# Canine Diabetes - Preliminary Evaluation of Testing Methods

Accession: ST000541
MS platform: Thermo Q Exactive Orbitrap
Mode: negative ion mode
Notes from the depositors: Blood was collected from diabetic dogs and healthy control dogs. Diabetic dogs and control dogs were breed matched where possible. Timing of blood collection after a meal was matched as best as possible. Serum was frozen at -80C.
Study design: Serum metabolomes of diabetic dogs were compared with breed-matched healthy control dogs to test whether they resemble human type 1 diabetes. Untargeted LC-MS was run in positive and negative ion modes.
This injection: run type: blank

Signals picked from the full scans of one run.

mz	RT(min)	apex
163.0625	16.17	2.1e5
132.0566	16.17	2.0e5
92.0250	16.24	4.4e5
136.0515	16.25	1.7e5
99.9253	16.27	3.1e5
99.9254	16.33	3.0e5
99.9253	16.37	3.0e5
99.9253	16.41	2.9e5
878.5917	16.44	2.3e5
203.9393	16.47	1.7e5
854.5914	16.53	1.4e6
145.0518	16.56	2.8e5
99.9254	16.60	3.1e5
850.5605	16.61	4.8e5
851.5638	16.63	2.6e5
855.5949	16.64	7.8e5
92.0250	16.66	5.0e5
165.0407	16.69	3.1e5
313.0783	16.69	5.7e5
99.9254	16.77	3.5e5
98.9389	16.77	2.1e5
774.5293	16.80	1.7e5
102.9325	16.81	2.1e5
832.6026	16.82	2.1e5
132.8679	16.83	1.7e6
142.9290	16.84	3.7e5
141.9237	16.84	2.7e5
92.0066	16.85	2.0e5
145.9233	16.86	7.9e5
98.9389	16.87	2.2e5
162.9824	16.89	1.8e5
146.9231	16.90	1.2e6
136.8628	16.91	6.6e5
106.0409	16.92	1.7e6
145.0516	16.92	1.7e5
174.8870	16.92	2.2e5
100.9606	16.94	5.8e5
194.9241	16.94	4.0e5
134.8654	16.94	1.8e6
830.5915	16.94	9.1e5
260.9160	16.94	1.8e5
828.5753	16.95	5.2e5
135.9709	16.96	8.3e5
880.6061	16.97	1.8e5
802.5604	16.98	1.0e6
805.5788	16.98	1.8e5
112.9856	16.99	7.8e6
192.9286	16.99	9.7e5
831.5952	16.99	4.3e5
804.5745	16.99	4.3e5
160.0629	17.02	4.9e5
165.0416	17.02	3.5e5
135.0676	17.02	2.4e5
176.0579	17.02	2.4e5
98.0357	17.02	2.3e5
137.0468	17.02	2.0e5
148.0629	17.02	1.8e5
184.0511	17.02	1.8e5
88.0062	17.02	1.7e5
123.0313	17.02	7.1e5
150.0308	17.02	5.6e5
186.0785	17.02	3.8e5
199.0737	17.02	3.2e5
209.0581	17.02	2.5e5
175.0623	17.02	2.2e5
173.0585	17.02	1.7e5
131.0363	17.03	2.4e7
122.0360	17.03	5.8e6
110.0359	17.03	4.7e6
107.0361	17.03	3.4e6
170.0472	17.03	2.2e6
147.0312	17.03	2.0e6
158.0471	17.03	2.0e6
172.0628	17.03	2.0e6
157.0518	17.03	1.9e6
120.0566	17.03	1.6e6
149.0467	17.03	1.4e6
119.0364	17.03	1.2e6
161.0468	17.03	9.9e5
159.0676	17.03	9.4e5
124.0152	17.03	8.8e5
135.0313	17.03	7.5e5
134.0598	17.03	7.4e5
146.0473	17.03	7.3e5
197.0580	17.03	6.9e5
121.0519	17.03	6.8e5
124.0516	17.03	6.7e5
174.0420	17.03	6.4e5
136.0515	17.03	6.2e5
133.0156	17.03	6.0e5
144.0318	17.03	5.9e5
183.0553	17.03	3.7e5
183.0425	17.03	3.4e5
163.0625	17.03	3.4e5
146.0235	17.03	3.3e5
211.0736	17.03	3.3e5
173.0467	17.03	3.3e5
148.0516	17.03	2.9e5
157.0401	17.03	2.7e5
97.0404	17.03	2.6e5
